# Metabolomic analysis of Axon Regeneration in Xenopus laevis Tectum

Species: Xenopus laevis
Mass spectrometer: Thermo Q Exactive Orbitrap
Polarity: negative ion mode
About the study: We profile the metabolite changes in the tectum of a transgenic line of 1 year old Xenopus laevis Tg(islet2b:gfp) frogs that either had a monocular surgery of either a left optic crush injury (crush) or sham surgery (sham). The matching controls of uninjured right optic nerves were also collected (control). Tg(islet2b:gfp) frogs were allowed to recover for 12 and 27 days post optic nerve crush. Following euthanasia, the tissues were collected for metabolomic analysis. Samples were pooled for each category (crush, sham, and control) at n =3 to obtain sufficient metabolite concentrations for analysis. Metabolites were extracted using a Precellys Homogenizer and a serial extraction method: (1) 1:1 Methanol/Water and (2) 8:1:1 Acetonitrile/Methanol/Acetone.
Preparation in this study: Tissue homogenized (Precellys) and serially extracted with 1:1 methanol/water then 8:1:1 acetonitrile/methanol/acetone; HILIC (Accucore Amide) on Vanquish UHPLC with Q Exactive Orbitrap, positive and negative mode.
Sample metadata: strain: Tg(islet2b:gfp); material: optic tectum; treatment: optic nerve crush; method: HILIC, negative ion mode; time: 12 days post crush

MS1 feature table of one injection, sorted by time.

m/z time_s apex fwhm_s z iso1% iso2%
159.8780 119 2.2e4 7 - - -
135.9701 119 2.1e4 4 - - -
158.8460 119 2.1e4 4 - - -
182.8962 119 2.0e4 8 - - -
207.9184 119 1.8e4 7 - - -
134.0462 119 1.6e4 8 - - -
199.8232 119 1.5e4 8 - - -
161.8750 119 1.5e4 7 - - -
235.8055 119 1.4e4 16 - - -
80.9156 119 1.4e4 6 - - -
258.9162 119 1.4e4 8 - - -
188.9327 119 1.3e4 7 - - -
135.0038 119 1.3e4 9 - - -
269.7464 119 1.3e4 12 - - -
209.8335 119 1.3e4 4 - - -
258.8298 119 1.3e4 7 - - -
146.9651 119 1.3e4 4 - - -
235.9262 119 1.2e4 4 - - -
265.7503 119 1.2e4 10 - - -
102.9557 119 1.2e4 10 - - -
325.1847 119 1.2e4 4 - - -
186.8972 119 1.2e4 7 - - -
136.9089 119 1.1e4 7 - - -
231.9317 119 1.1e4 4 - - -
260.8278 119 1.0e4 7 - - -
316.9482 119 9.7e3 4 - - -
199.8866 119 9.6e3 7 - - -
126.8801 119 9.1e3 8 - - -
265.8776 119 8.9e3 6 - - -
215.8803 119 8.6e3 7 - - -
179.9022 119 8.5e3 12 - - -
125.8992 119 7.3e3 19 - - -
326.8303 119 7.2e3 15 - - -
248.8872 119 7.1e3 7 - - -
118.0136 119 7.1e3 13 - - -
213.8829 119 6.3e3 7 - - -
224.9825 119 6.1e3 9 - - -
238.8582 119 6.0e3 16 - - -
152.9247 119 5.3e3 8 - - -
210.8670 119 5.1e3 21 - - -
125.8981 119 4.9e3 8 - - -
183.8477 119 4.7e3 20 - - -
240.8553 119 4.4e3 9 - - -
133.9907 119 4.3e3 16 - - -
124.9540 119 3.6e3 26 - - -
174.8642 119 3.5e3 16 - - -
271.7439 119 3.5e3 12 - - -
292.8965 119 3.2e3 17 - - -
87.7189 119 3.1e3 6 - - -
191.9285 119 3.1e3 8 - - -
84.9894 120 6.2e3 8 - - -
834.5088 120 3.2e3 6 1 51 -
169.8488 122 4.0e3 12 - - -
270.7513 122 3.0e3 16 - - -
222.7646 123 7.1e4 4 - - -
107.9927 123 6.1e4 9 - - -
233.8082 123 4.0e4 10 - - -
231.8103 123 3.4e4 10 - - -
180.8117 123 3.2e4 12 - - -
78.9176 123 3.0e4 3 - - -
93.0067 123 2.2e4 4 - - -
201.8212 123 1.8e4 15 - - -
194.9881 123 1.6e4 14 - - -
128.9586 123 1.6e4 4 - - -
121.0032 123 4.1e3 4 - - -
268.7771 123 3.2e3 10 - - -
138.0046 124 2.0e4 5 - - -
180.0520 124 7.2e3 5 - - -
236.0955 124 5.0e3 5 - - -
156.0558 124 4.8e3 8 - - -
283.7099 126 6.2e4 8 - - -
113.9878 126 6.1e4 12 - - -
164.0040 126 5.6e4 6 1 4 -
289.7030 126 4.2e4 9 - - -
186.1031 126 4.0e4 9 - - -
190.9999 126 3.9e4 13 - - -
105.9593 126 2.8e4 13 - - -
250.7389 126 2.0e4 9 - - -
277.1308 126 1.9e4 10 - - -
331.6554 126 1.8e4 8 - - -
173.0844 126 1.8e4 12 - - -
329.6574 126 1.5e4 6 - - -
249.0993 126 1.5e4 10 - - -
172.0911 126 1.2e4 9 - - -
213.9730 126 1.1e4 7 - - -
299.7717 126 8.6e3 7 - - -
333.6531 126 7.4e3 8 - - -
303.7667 126 7.3e3 8 - - -
288.0877 126 7.2e3 12 - - -
291.7001 126 6.7e3 8 - - -
387.0783 126 6.6e3 10 - - -
281.7146 126 5.2e3 7 - - -
518.0745 126 4.8e3 9 - - -
266.0301 126 4.6e3 7 - - -
351.9109 126 3.2e3 12 - - -
80.9155 127 3.8e4 6 - - -
194.9881 127 2.4e4 8 - - -
144.9909 127 2.2e4 13 - - -
210.7832 127 7.4e3 9 - - -
259.0012 127 6.1e3 13 - - -
312.9731 127 5.9e3 15 - - -
327.6595 127 5.3e3 6 - - -
280.0456 127 4.1e3 6 - - -
124.9233 128 5.1e4 9 - - -
126.9213 128 4.6e4 9 - - -
78.9176 128 3.6e4 6 - - -
237.7650 128 2.8e4 9 - - -
197.0424 128 2.3e4 8 - - -
391.1893 128 1.6e4 12 - - -
418.0812 128 1.3e4 12 1 16 -
252.7367 128 1.2e4 8 - - -
301.7693 128 1.1e4 8 - - -
594.3226 128 9.9e3 13 1 43 -
231.0708 128 8.7e3 9 - - -
318.0873 128 4.0e3 8 - - -
249.7892 128 3.9e3 14 - - -
294.0615 128 3.6e3 8 - - -
253.7841 128 3.2e3 13 - - -
421.2270 129 6.1e4 9 1 24 5
136.8621 129 5.3e4 10 - - -
82.9529 129 5.2e4 8 - - -
180.9724 129 5.2e4 4 - - -
255.8222 129 5.1e4 9 - - -
205.8392 129 4.9e4 10 - - -
164.0040 129 4.8e4 4 - - -
207.8363 129 4.7e4 10 - - -
257.8193 129 4.7e4 9 - - -
220.7665 129 4.6e4 9 - - -
148.0065 129 4.4e4 10 1 6 -
180.8128 129 4.3e4 10 - - -
137.0081 129 4.2e4 3 - - -
128.9585 129 4.1e4 4 - - -
180.8990 129 3.7e4 6 - - -
328.1281 129 3.6e4 13 1 15 -
386.0749 129 3.5e4 12 - - -
186.0014 129 3.4e4 4 - - -
381.1604 129 3.3e4 8 1 22 24
248.9605 129 3.3e4 4 - - -
135.9700 129 3.0e4 8 - - -
219.0966 129 2.9e4 13 1 8 -
314.1125 129 2.7e4 9 1 11 -
300.0968 129 2.6e4 10 - - -
170.0231 129 2.6e4 7 - - -
182.8099 129 2.3e4 14 - - -
180.0521 129 2.3e4 5 - - -
129.9748 129 2.1e4 4 - - -
158.8459 129 2.1e4 9 - - -
136.8609 129 2.0e4 10 - - -
226.7607 129 2.0e4 9 - - -
259.8164 129 1.9e4 9 - - -
248.0401 129 1.8e4 8 - - -
316.9480 129 1.8e4 5 - - -
118.0036 129 1.4e4 12 - - -
222.8296 129 1.4e4 12 - - -
209.8334 129 1.4e4 10 - - -
220.8140 129 1.3e4 10 - - -
114.0163 129 1.3e4 6 - - -
263.1152 129 1.3e4 12 - - -
287.0780 129 1.2e4 10 - - -
157.8717 129 1.2e4 8 - - -
325.1846 129 1.1e4 4 1 14 -
248.7410 129 1.1e4 9 - - -
255.0156 129 1.1e4 9 - - -
250.1117 129 1.0e4 12 - - -
215.9710 129 1.0e4 6 - - -
264.9346 129 1.0e4 5 - - -
408.1793 129 9.0e3 14 1 27 -
146.9650 129 8.9e3 4 - - -
172.0202 129 8.2e3 10 - - -
345.1835 129 8.1e3 12 - - -
427.1077 129 7.8e3 7 - - -
235.9260 129 7.8e3 10 - - -
231.9454 129 7.8e3 3 - - -
232.1090 129 7.7e3 8 - - -
321.1029 129 7.5e3 6 - - -
425.1100 129 7.5e3 10 - - -
222.0801 129 7.4e3 10 - - -
311.1688 129 7.1e3 9 - - -
384.9356 129 6.8e3 7 - - -
166.0038 129 6.4e3 12 - - -
332.9220 129 5.7e3 5 - - -
251.7869 129 5.2e3 10 - - -
368.0841 129 5.1e3 12 - - -
162.9020 129 5.0e3 9 - - -
202.7957 129 5.0e3 16 - - -
117.0195 129 4.7e3 8 - - -
218.0084 129 4.6e3 8 - - -
296.0592 129 4.3e3 9 - - -
459.1767 129 4.2e3 9 - - -
118.9297 129 4.1e3 8 - - -
258.8191 129 3.9e3 9 - - -
309.0665 129 3.8e3 9 - - -
452.9230 129 3.7e3 7 - - -
281.1257 129 3.2e3 7 - - -
161.8490 129 3.1e3 8 - - -
233.9435 129 3.1e3 8 - - -
179.8412 129 3.1e3 7 - - -
186.1031 131 2.4e4 3 1 22 -
78.9176 131 2.0e4 3 - - -
182.8098 131 7.0e3 5 - - -
